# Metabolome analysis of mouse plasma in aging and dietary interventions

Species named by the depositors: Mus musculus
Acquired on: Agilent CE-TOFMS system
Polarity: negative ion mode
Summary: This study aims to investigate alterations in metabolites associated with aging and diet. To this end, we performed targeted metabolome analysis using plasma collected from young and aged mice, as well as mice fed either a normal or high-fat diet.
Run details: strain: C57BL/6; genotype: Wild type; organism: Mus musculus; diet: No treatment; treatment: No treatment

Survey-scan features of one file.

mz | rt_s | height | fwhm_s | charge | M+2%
61.454 | 532 | 1.9e3 | 15 | - | -
121.714 | 533 | 1.4e3 | 5 | - | -
58.971 | 533 | 4.4e3 | 6 | - | -
118.844 | 533 | 1.5e3 | 6 | - | -
91.037 | 534 | 2.1e3 | 10 | - | -
118.482 | 534 | 2.0e3 | 8 | - | -
61.527 | 534 | 1.7e3 | 5 | - | -
60.355 | 535 | 5.1e3 | 5 | - | -
92.224 | 535 | 4.2e3 | 5 | - | -
58.540 | 535 | 2.9e3 | 7 | - | -
61.481 | 535 | 1.7e3 | 7 | - | -
62.085 | 535 | 1.3e3 | 5 | - | -
60.410 | 536 | 4.6e3 | 7 | - | -
60.921 | 537 | 2.7e3 | 6 | - | -
121.342 | 537 | 2.0e3 | 9 | - | -
118.451 | 537 | 1.8e3 | 9 | - | -
61.682 | 538 | 1.6e3 | 8 | - | -
118.116 | 539 | 1.9e3 | 7 | - | -
62.023 | 539 | 2.4e3 | 5 | - | -
118.330 | 539 | 2.0e3 | 5 | - | -
61.819 | 539 | 1.5e3 | 6 | - | -
119.846 | 541 | 8.1e3 | 9 | - | -
120.529 | 541 | 3.8e3 | 5 | - | -
61.239 | 541 | 2.3e3 | 5 | - | -
96.974 | 541 | 2.2e3 | 55 | - | -
155.003 | 542 | 1.8e3 | 82 | - | -
61.728 | 542 | 1.6e3 | 4 | - | -
62.048 | 542 | 1.5e3 | 5 | - | -
682.030 | 542 | 1.4e3 | 11 | - | -
120.172 | 543 | 7.1e3 | 6 | - | -
61.654 | 543 | 1.6e3 | 3 | - | -
59.949 | 544 | 7.6e3 | 5 | - | -
60.184 | 544 | 6.8e3 | 8 | - | -
60.500 | 544 | 4.4e3 | 7 | - | -
61.381 | 544 | 1.9e3 | 3 | - | -
61.782 | 544 | 1.4e3 | 5 | - | -
121.765 | 544 | 1.4e3 | 3 | - | -
58.909 | 545 | 4.2e3 | 3 | - | -
58.524 | 545 | 2.6e3 | 8 | - | -
61.353 | 545 | 2.1e3 | 4 | - | -
121.381 | 545 | 1.9e3 | 5 | - | -
152.063 | 545 | 2.1e3 | 21 | - | -
58.798 | 546 | 4.5e3 | 8 | - | -
61.299 | 546 | 2.2e3 | 8 | - | -
61.509 | 546 | 1.8e3 | 4 | - | -
61.947 | 546 | 1.4e3 | 5 | - | -
61.267 | 547 | 2.2e3 | 7 | - | -
121.310 | 547 | 2.0e3 | 5 | - | -
60.745 | 548 | 3.0e3 | 5 | - | -
118.406 | 548 | 2.0e3 | 7 | - | -
61.290 | 549 | 2.1e3 | 7 | - | -
64.993 | 549 | 1.4e3 | 9 | - | -
60.595 | 550 | 3.5e3 | 5 | - | -
134.044 | 550 | 3.0e3 | 61 | - | -
118.501 | 551 | 1.8e3 | 6 | - | -
121.649 | 551 | 1.5e3 | 7 | - | -
682.026 | 551 | 1.5e3 | 13 | - | -
60.953 | 552 | 2.4e3 | 4 | - | -
194.983 | 552 | 2.2e3 | 6 | - | -
121.944 | 552 | 1.3e3 | 5 | - | -
119.974 | 553 | 6.4e3 | 5 | - | -
121.252 | 553 | 2.2e3 | 5 | - | -
62.135 | 553 | 1.3e3 | 7 | - | -
92.291 | 554 | 3.4e3 | 5 | - | -
118.793 | 554 | 1.6e3 | 3 | - | -
62.360 | 554 | 1.3e3 | 5 | - | -
121.419 | 555 | 1.8e3 | 7 | - | -
61.878 | 555 | 1.5e3 | 5 | - | -
120.242 | 555 | 5.8e3 | 8 | - | -
120.280 | 555 | 5.5e3 | 8 | - | -
58.820 | 555 | 4.2e3 | 6 | - | -
61.208 | 556 | 2.2e3 | 7 | - | -
61.317 | 557 | 2.1e3 | 7 | - | -
121.354 | 559 | 1.9e3 | 7 | - | -
61.677 | 559 | 1.7e3 | 7 | - | -
60.184 | 559 | 6.8e3 | 17 | - | -
60.518 | 559 | 4.2e3 | 5 | - | -
59.949 | 560 | 7.9e3 | 9 | - | -
58.936 | 560 | 4.8e3 | 13 | - | -
92.341 | 560 | 3.1e3 | 5 | - | -
61.372 | 560 | 2.0e3 | 6 | - | -
118.894 | 560 | 1.6e3 | 7 | - | -
120.958 | 561 | 2.3e3 | 4 | - | -
61.135 | 561 | 2.6e3 | 5 | - | -
294.981 | 562 | 1.7e3 | 71 | - | -
121.816 | 562 | 1.5e3 | 6 | - | -
118.350 | 563 | 2.0e3 | 9 | - | -
62.080 | 563 | 1.3e3 | 5 | - | -
120.740 | 563 | 3.1e3 | 9 | - | -
92.526 | 563 | 1.8e3 | 5 | - | -
77.023 | 565 | 1.9e3 | 15 | - | -
118.933 | 565 | 1.8e3 | 7 | - | -
117.978 | 565 | 1.6e3 | 4 | - | -
60.772 | 565 | 3.1e3 | 13 | - | -
682.024 | 565 | 1.6e3 | 43 | - | -
89.027 | 565 | 1.4e3 | 13 | - | -
120.242 | 566 | 6.0e3 | 8 | - | -
58.967 | 566 | 4.4e3 | 7 | - | -
58.793 | 566 | 4.4e3 | 7 | - | -
61.490 | 566 | 1.7e3 | 7 | - | -
92.224 | 568 | 4.1e3 | 5 | - | -
60.944 | 568 | 2.7e3 | 4 | - | -
118.971 | 568 | 1.8e3 | 7 | - | -
58.749 | 569 | 4.1e3 | 6 | - | -
118.755 | 569 | 1.6e3 | 8 | - | -
62.048 | 569 | 1.6e3 | 5 | - | -
92.358 | 569 | 3.0e3 | 7 | - | -
60.581 | 570 | 3.6e3 | 4 | - | -
118.084 | 570 | 1.9e3 | 10 | - | -
124.035 | 571 | 2.5e3 | 19 | - | -
121.444 | 571 | 1.8e3 | 5 | - | -
123.993 | 571 | 1.8e3 | 7 | - | -
121.649 | 571 | 1.5e3 | 11 | - | -
65.998 | 571 | 1.5e3 | 23 | - | -
61.846 | 571 | 1.4e3 | 4 | - | -
120.274 | 571 | 5.4e3 | 6 | - | -
152.059 | 571 | 1.9e3 | 4 | - | -
61.911 | 571 | 1.3e3 | 3 | - | -
62.149 | 571 | 1.3e3 | 8 | - | -
60.917 | 573 | 2.6e3 | 6 | - | -
61.486 | 574 | 1.8e3 | 5 | - | -
61.308 | 575 | 2.1e3 | 5 | - | -
119.987 | 575 | 6.6e3 | 4 | - | -
194.988 | 575 | 2.3e3 | 31 | - | -
118.021 | 575 | 1.7e3 | 5 | - | -
118.958 | 575 | 1.6e3 | 11 | - | -
92.631 | 577 | 1.7e3 | 5 | - | -
62.181 | 577 | 1.3e3 | 5 | - | -
120.874 | 578 | 2.5e3 | 5 | - | -
61.190 | 578 | 2.4e3 | 10 | - | -
60.287 | 579 | 5.5e3 | 6 | - | -
120.172 | 580 | 7.3e3 | 9 | - | -
121.148 | 580 | 2.7e3 | 5 | - | -
60.206 | 581 | 6.5e3 | 5 | - | -
92.425 | 581 | 2.6e3 | 9 | - | -
66.001 | 581 | 1.4e3 | 7 | - | -
134.043 | 581 | 3.0e3 | 11 | - | -
121.303 | 582 | 2.0e3 | 3 | - | -
121.893 | 582 | 1.4e3 | 5 | - | -
60.184 | 583 | 7.2e3 | 24 | - | -
58.784 | 583 | 4.2e3 | 7 | - | -
118.305 | 583 | 2.0e3 | 6 | - | -
123.993 | 583 | 1.8e3 | 17 | - | -
152.063 | 584 | 2.0e3 | 24 | - | -
72.995 | 584 | 1.6e3 | 127 | - | -
152.059 | 585 | 1.9e3 | 5 | - | -
118.641 | 585 | 1.8e3 | 10 | - | -
121.829 | 585 | 1.4e3 | 3 | - | -
120.702 | 585 | 3.1e3 | 4 | - | -
120.753 | 585 | 2.9e3 | 5 | - | -
61.135 | 585 | 2.6e3 | 7 | - | -
61.399 | 585 | 1.9e3 | 4 | - | -
106.021 | 585 | 1.8e3 | 5 | - | -
61.609 | 585 | 1.7e3 | 8 | - | -
58.905 | 586 | 4.1e3 | 6 | - | -
121.201 | 586 | 2.4e3 | 8 | - | -
77.022 | 587 | 1.6e3 | 11 | - | -
58.941 | 587 | 4.5e3 | 12 | - | -
61.262 | 587 | 2.4e3 | 6 | - | -
89.024 | 587 | 1.4e3 | 4 | - | -
120.913 | 588 | 2.6e3 | 5 | - | -
134.047 | 589 | 2.3e3 | 7 | - | -
120.996 | 590 | 2.5e3 | 8 | - | -
120.964 | 590 | 2.5e3 | 7 | - | -
118.609 | 590 | 1.8e3 | 5 | - | -
92.291 | 591 | 3.6e3 | 6 | - | -
121.611 | 591 | 1.6e3 | 5 | - | -
118.438 | 591 | 1.9e3 | 3 | - | -
60.378 | 592 | 5.0e3 | 5 | - | -
89.027 | 592 | 1.4e3 | 9 | - | -
92.470 | 593 | 2.3e3 | 7 | - | -
121.778 | 593 | 1.4e3 | 8 | - | -
120.536 | 593 | 3.8e3 | 7 | - | -
60.622 | 593 | 3.5e3 | 6 | - | -
94.991 | 593 | 2.2e3 | 26 | - | -
118.526 | 593 | 1.8e3 | 4 | - | -
118.552 | 593 | 1.8e3 | 9 | - | -
61.641 | 593 | 1.6e3 | 7 | - | -
121.483 | 594 | 1.8e3 | 6 | - | -
118.678 | 594 | 1.7e3 | 4 | - | -
194.983 | 595 | 2.1e3 | 11 | - | -
294.981 | 595 | 1.6e3 | 79 | - | -
60.400 | 595 | 5.0e3 | 5 | - | -
121.284 | 595 | 2.0e3 | 5 | - | -
118.463 | 595 | 1.8e3 | 5 | - | -
60.166 | 596 | 7.3e3 | 52 | - | -
91.004 | 596 | 5.3e3 | 176 | - | -
666.025 | 596 | 1.8e3 | 81 | - | -
121.739 | 596 | 1.5e3 | 5 | - | -
60.206 | 597 | 6.5e3 | 5 | - | -
92.291 | 597 | 3.6e3 | 7 | - | -
61.340 | 597 | 2.0e3 | 6 | - | -
106.025 | 597 | 1.8e3 | 11 | - | -
92.358 | 598 | 2.9e3 | 5 | - | -
152.059 | 598 | 1.6e3 | 5 | - | -
120.172 | 599 | 7.2e3 | 6 | - | -
92.224 | 599 | 4.5e3 | 9 | - | -
60.690 | 599 | 3.2e3 | 6 | - | -
120.401 | 599 | 4.4e3 | 9 | - | -
60.491 | 600 | 4.2e3 | 5 | - | -
118.767 | 600 | 1.7e3 | 9 | - | -
77.021 | 601 | 1.7e3 | 5 | - | -
118.957 | 601 | 1.6e3 | 12 | - | -
194.988 | 602 | 2.4e3 | 11 | - | -
59.936 | 603 | 8.0e3 | 5 | - | -
60.835 | 603 | 2.7e3 | 9 | - | -
118.292 | 603 | 2.0e3 | 5 | - | -
61.527 | 603 | 1.8e3 | 7 | - | -
60.572 | 603 | 3.8e3 | 5 | - | -
58.615 | 603 | 3.8e3 | 6 | - | -
60.853 | 603 | 2.6e3 | 5 | - | -
121.964 | 603 | 1.3e3 | 7 | - | -
60.382 | 604 | 5.0e3 | 7 | - | -
120.497 | 604 | 3.7e3 | 6 | - | -
104.000 | 605 | 2.3e3 | 4 | - | -
183.033 | 605 | 1.6e3 | 5 | - | -
62.024 | 606 | 2.4e3 | 5 | - | -
121.701 | 607 | 1.5e3 | 8 | - | -
294.988 | 607 | 1.6e3 | 7 | - | -
61.952 | 607 | 1.4e3 | 6 | - | -
67.972 | 607 | 1.3e3 | 8 | - | -
120.414 | 609 | 4.5e3 | 4 | - | -
91.038 | 609 | 2.3e3 | 3 | - | -
94.996 | 609 | 1.8e3 | 5 | - | -
118.742 | 609 | 1.6e3 | 8 | - | -
99.008 | 609 | 7.4e3 | 4 | - | -
219.007 | 609 | 5.4e3 | 3 | - | -
113.024 | 609 | 2.2e3 | 3 | - | -
118.456 | 609 | 1.9e3 | 5 | - | -
60.247 | 610 | 6.1e3 | 4 | - | -
124.035 | 610 | 2.5e3 | 29 | - | -
118.387 | 610 | 1.9e3 | 7 | - | -
59.886 | 611 | 8.5e3 | 6 | - | -
118.716 | 611 | 1.7e3 | 13 | - | -
118.793 | 611 | 1.5e3 | 4 | - | -
60.184 | 612 | 6.7e3 | 3 | - | -
121.406 | 612 | 1.7e3 | 7 | - | -
89.027 | 612 | 1.4e3 | 15 | - | -
96.974 | 613 | 1.6e3 | 15 | - | -
121.335 | 613 | 1.9e3 | 5 | - | -
61.408 | 613 | 1.9e3 | 6 | - | -
92.224 | 614 | 4.5e3 | 4 | - | -
144.995 | 614 | 2.0e3 | 102 | - | -
58.802 | 615 | 4.3e3 | 7 | - | -
120.798 | 615 | 2.7e3 | 5 | - | -
94.991 | 615 | 2.2e3 | 18 | - | -
106.025 | 615 | 1.9e3 | 5 | - | -
118.590 | 616 | 1.7e3 | 4 | - | -
59.904 | 617 | 8.1e3 | 5 | - | -
118.564 | 617 | 1.8e3 | 4 | - | -
106.021 | 617 | 1.7e3 | 3 | - | -
61.089 | 617 | 3.0e3 | 9 | - | -
120.344 | 618 | 4.9e3 | 7 | - | -
61.572 | 618 | 1.7e3 | 7 | - | -
118.280 | 619 | 2.0e3 | 7 | - | -
121.361 | 619 | 2.0e3 | 6 | - | -
152.063 | 619 | 2.0e3 | 11 | - | -
61.554 | 619 | 1.6e3 | 8 | - | -
65.997 | 619 | 1.4e3 | 7 | - | -
118.015 | 619 | 1.9e3 | 6 | - | -
121.900 | 619 | 1.4e3 | 9 | - | -
58.941 | 620 | 4.6e3 | 8 | - | -
118.501 | 620 | 1.8e3 | 5 | - | -
66.001 | 620 | 1.4e3 | 23 | - | -
121.848 | 621 | 1.5e3 | 5 | - | -
120.242 | 621 | 5.7e3 | 5 | - | -
61.294 | 621 | 2.1e3 | 3 | - | -
92.649 | 621 | 1.6e3 | 6 | - | -
61.792 | 621 | 1.5e3 | 6 | - | -
682.020 | 621 | 1.5e3 | 13 | - | -
123.993 | 622 | 1.8e3 | 5 | - | -
58.569 | 623 | 3.3e3 | 9 | - | -
124.035 | 623 | 2.0e3 | 5 | - | -
152.059 | 623 | 1.9e3 | 10 | - | -
89.024 | 623 | 1.4e3 | 15 | - | -
61.244 | 623 | 2.2e3 | 7 | - | -
58.713 | 624 | 4.3e3 | 5 | - | -
61.645 | 624 | 1.6e3 | 7 | - | -
60.672 | 625 | 3.2e3 | 4 | - | -
61.536 | 625 | 1.7e3 | 6 | - | -
194.988 | 625 | 2.4e3 | 17 | - | -
61.591 | 625 | 1.7e3 | 6 | - | -
61.801 | 625 | 1.5e3 | 5 | - | -
682.031 | 625 | 1.4e3 | 13 | - | -
61.399 | 626 | 2.0e3 | 5 | - | -
118.964 | 626 | 1.7e3 | 7 | - | -
60.251 | 627 | 5.9e3 | 5 | - | -
58.842 | 627 | 4.1e3 | 6 | - | -
62.028 | 627 | 2.4e3 | 9 | - | -
61.563 | 627 | 1.7e3 | 9 | - | -
92.435 | 628 | 2.3e3 | 5 | - | -
121.342 | 628 | 1.9e3 | 6 | - | -
60.184 | 629 | 6.8e3 | 24 | - | -
124.035 | 629 | 2.2e3 | 7 | - | -
118.932 | 629 | 1.8e3 | 7 | - | -
58.941 | 629 | 4.7e3 | 4 | - | -
60.817 | 629 | 2.9e3 | 5 | - | -
92.582 | 629 | 1.7e3 | 8 | - | -
60.840 | 630 | 2.9e3 | 3 | - | -
59.958 | 631 | 7.2e3 | 6 | - | -
60.672 | 631 | 3.1e3 | 5 | - | -
121.534 | 631 | 1.7e3 | 9 | - | -
61.385 | 631 | 2.0e3 | 5 | - | -
118.210 | 632 | 2.0e3 | 8 | - | -
121.303 | 632 | 2.0e3 | 5 | - | -
118.147 | 632 | 1.9e3 | 5 | - | -
118.666 | 633 | 1.9e3 | 5 | - | -
73.030 | 633 | 1.9e3 | 47 | - | -
118.894 | 633 | 1.7e3 | 7 | - | -
121.463 | 633 | 2.1e3 | 5 | - | -
121.483 | 635 | 1.8e3 | 5 | - | -
60.717 | 635 | 3.0e3 | 6 | - | -
121.142 | 635 | 2.7e3 | 5 | - | -
121.803 | 635 | 1.4e3 | 7 | - | -
123.991 | 636 | 2.0e3 | 10 | - | -
120.376 | 637 | 4.5e3 | 4 | - | -
94.991 | 637 | 2.0e3 | 107 | - | -
61.508 | 637 | 1.8e3 | 7 | - | -
61.664 | 637 | 1.5e3 | 7 | - | -
61.746 | 637 | 1.5e3 | 7 | - | -
92.593 | 638 | 1.6e3 | 3 | - | -
61.190 | 639 | 2.5e3 | 4 | - | -
118.375 | 639 | 1.9e3 | 3 | - | -
121.663 | 639 | 1.6e3 | 5 | - | -
120.280 | 639 | 5.4e3 | 4 | - | -
61.089 | 640 | 3.1e3 | 9 | - | -
194.984 | 640 | 2.0e3 | 6 | - | -
106.021 | 641 | 1.8e3 | 24 | - | -
121.688 | 641 | 1.6e3 | 8 | - | -
58.873 | 642 | 4.1e3 | 6 | - | -
118.678 | 643 | 1.7e3 | 7 | - | -
92.313 | 643 | 3.5e3 | 15 | - | -
120.996 | 643 | 2.6e3 | 5 | - | -
61.363 | 643 | 2.0e3 | 11 | - | -
61.117 | 644 | 2.7e3 | 5 | - | -
58.793 | 645 | 4.0e3 | 9 | - | -
91.036 | 645 | 1.8e3 | 6 | - | -
118.964 | 645 | 1.6e3 | 8 | - | -
682.020 | 645 | 1.6e3 | 23 | - | -
62.130 | 645 | 1.3e3 | 5 | - | -
120.919 | 645 | 2.6e3 | 11 | - | -
75.980 | 645 | 2.4e3 | 33 | - | -
682.030 | 645 | 1.6e3 | 12 | - | -
120.395 | 646 | 4.2e3 | 5 | - | -
62.027 | 647 | 2.5e3 | 11 | - | -
61.189 | 647 | 2.4e3 | 5 | - | -
61.308 | 647 | 2.1e3 | 6 | - | -
119.987 | 648 | 6.2e3 | 7 | - | -
118.009 | 648 | 1.8e3 | 5 | - | -
118.926 | 648 | 1.7e3 | 4 | - | -
60.166 | 650 | 7.0e3 | 15 | - | -
120.433 | 650 | 4.0e3 | 4 | - | -
92.553 | 650 | 2.0e3 | 12 | - | -
58.615 | 652 | 3.8e3 | 7 | - | -
134.043 | 652 | 2.9e3 | 65 | - | -
118.242 | 652 | 2.1e3 | 5 | - | -
123.993 | 652 | 1.9e3 | 9 | - | -
61.814 | 652 | 1.5e3 | 6 | - | -
59.913 | 653 | 7.9e3 | 3 | - | -
60.373 | 653 | 4.9e3 | 7 | - | -
60.446 | 653 | 4.4e3 | 7 | - | -
120.402 | 653 | 4.4e3 | 5 | - | -
121.175 | 653 | 2.4e3 | 9 | - | -
61.422 | 653 | 2.0e3 | 6 | - | -
62.098 | 653 | 1.3e3 | 6 | - | -
58.838 | 654 | 4.1e3 | 5 | - | -
59.949 | 654 | 7.5e3 | 9 | - | -
61.527 | 654 | 1.8e3 | 7 | - | -
92.336 | 655 | 3.3e3 | 9 | - | -
61.148 | 656 | 2.5e3 | 6 | - | -
61.262 | 656 | 2.2e3 | 6 | - | -
120.440 | 656 | 4.2e3 | 6 | - | -
118.564 | 656 | 1.8e3 | 7 | - | -
123.989 | 658 | 1.8e3 | 3 | - | -
60.609 | 658 | 3.5e3 | 6 | - | -
152.059 | 658 | 1.8e3 | 9 | - | -
118.843 | 658 | 1.7e3 | 5 | - | -
61.618 | 659 | 1.7e3 | 7 | - | -
106.024 | 660 | 2.5e3 | 43 | - | -
77.022 | 660 | 1.5e3 | 11 | - | -
60.206 | 660 | 6.1e3 | 7 | - | -
152.063 | 660 | 2.0e3 | 27 | - | -
123.993 | 660 | 1.7e3 | 7 | - | -
58.967 | 661 | 4.3e3 | 3 | - | -
60.148 | 662 | 7.0e3 | 8 | - | -
682.023 | 662 | 1.4e3 | 15 | - | -
59.913 | 662 | 8.2e3 | 5 | - | -
124.035 | 663 | 2.2e3 | 13 | - | -
58.606 | 664 | 3.7e3 | 5 | - | -
61.966 | 664 | 1.3e3 | 3 | - | -
61.943 | 664 | 1.3e3 | 6 | - | -
94.016 | 664 | 5.1e3 | 526 | - | -
66.000 | 664 | 1.5e3 | 13 | - | -
72.997 | 664 | 1.4e3 | 9 | - | -
120.357 | 665 | 4.7e3 | 7 | - | -
60.717 | 666 | 3.2e3 | 5 | - | -
61.783 | 666 | 1.4e3 | 3 | - | -
120.172 | 666 | 7.5e3 | 9 | - | -
58.941 | 666 | 4.9e3 | 5 | - | -
120.625 | 666 | 3.4e3 | 5 | - | -
